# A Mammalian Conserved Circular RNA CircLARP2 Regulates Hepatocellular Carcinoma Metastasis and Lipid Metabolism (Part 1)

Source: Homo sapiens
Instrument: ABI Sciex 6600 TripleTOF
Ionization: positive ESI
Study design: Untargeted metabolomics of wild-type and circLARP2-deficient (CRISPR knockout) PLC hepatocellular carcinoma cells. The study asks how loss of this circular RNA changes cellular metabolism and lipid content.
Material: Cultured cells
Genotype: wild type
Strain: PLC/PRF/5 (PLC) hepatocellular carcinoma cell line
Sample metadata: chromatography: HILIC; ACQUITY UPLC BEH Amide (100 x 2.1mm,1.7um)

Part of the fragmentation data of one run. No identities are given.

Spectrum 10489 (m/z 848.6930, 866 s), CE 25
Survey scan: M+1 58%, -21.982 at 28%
strong (>30%): 848.692
medium (5-30%): 184.073

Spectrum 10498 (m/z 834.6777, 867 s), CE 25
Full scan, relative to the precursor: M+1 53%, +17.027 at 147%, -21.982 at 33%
strong (>30%): 834.677
weak (<5%): 184.073 747.489

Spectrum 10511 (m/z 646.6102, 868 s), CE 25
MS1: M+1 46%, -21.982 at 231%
strong (>30%): 264.268 646.609
medium (5-30%): 278.283 282.279
weak (<5%): 252.268 279.288 382.404 628.637

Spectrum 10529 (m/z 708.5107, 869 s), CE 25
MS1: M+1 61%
strong (>30%): 495.266 551.327 607.390 663.453
medium (5-30%): 184.073 369.351 404.319 409.330 411.346 422.330 439.205
weak (<5%): 76.107 88.055 88.112 109.101 152.930 185.077 237.276 435.344 491.410 575.512

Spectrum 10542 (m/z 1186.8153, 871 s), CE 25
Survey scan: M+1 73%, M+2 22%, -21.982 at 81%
strong (>30%): 1186.814
medium (5-30%): 1024.761

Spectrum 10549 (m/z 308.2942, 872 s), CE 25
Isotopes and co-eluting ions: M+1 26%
strong (>30%): 308.294
weak (<5%): 90.977 290.212

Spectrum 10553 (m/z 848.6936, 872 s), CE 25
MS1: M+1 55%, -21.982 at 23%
strong (>30%): 848.692
weak (<5%): 184.073

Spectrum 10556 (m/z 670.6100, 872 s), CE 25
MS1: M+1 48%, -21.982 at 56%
strong (>30%): 670.609

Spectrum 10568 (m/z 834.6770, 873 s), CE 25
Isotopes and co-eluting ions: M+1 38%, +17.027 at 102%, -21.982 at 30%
strong (>30%): 834.677
medium (5-30%): 184.073
weak (<5%): 120.966 146.982 164.008 185.076 186.078 278.284 292.299 306.315 654.639 747.487 791.590

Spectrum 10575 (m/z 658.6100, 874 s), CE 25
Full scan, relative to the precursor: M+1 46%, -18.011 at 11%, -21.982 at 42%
strong (>30%): 658.609

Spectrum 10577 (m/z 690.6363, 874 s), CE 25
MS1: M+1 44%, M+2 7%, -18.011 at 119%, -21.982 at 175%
strong (>30%): 690.636
weak (<5%): 184.073

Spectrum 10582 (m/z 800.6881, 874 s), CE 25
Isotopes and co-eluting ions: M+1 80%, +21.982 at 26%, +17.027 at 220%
strong (>30%): 184.073
weak (<5%): 86.097
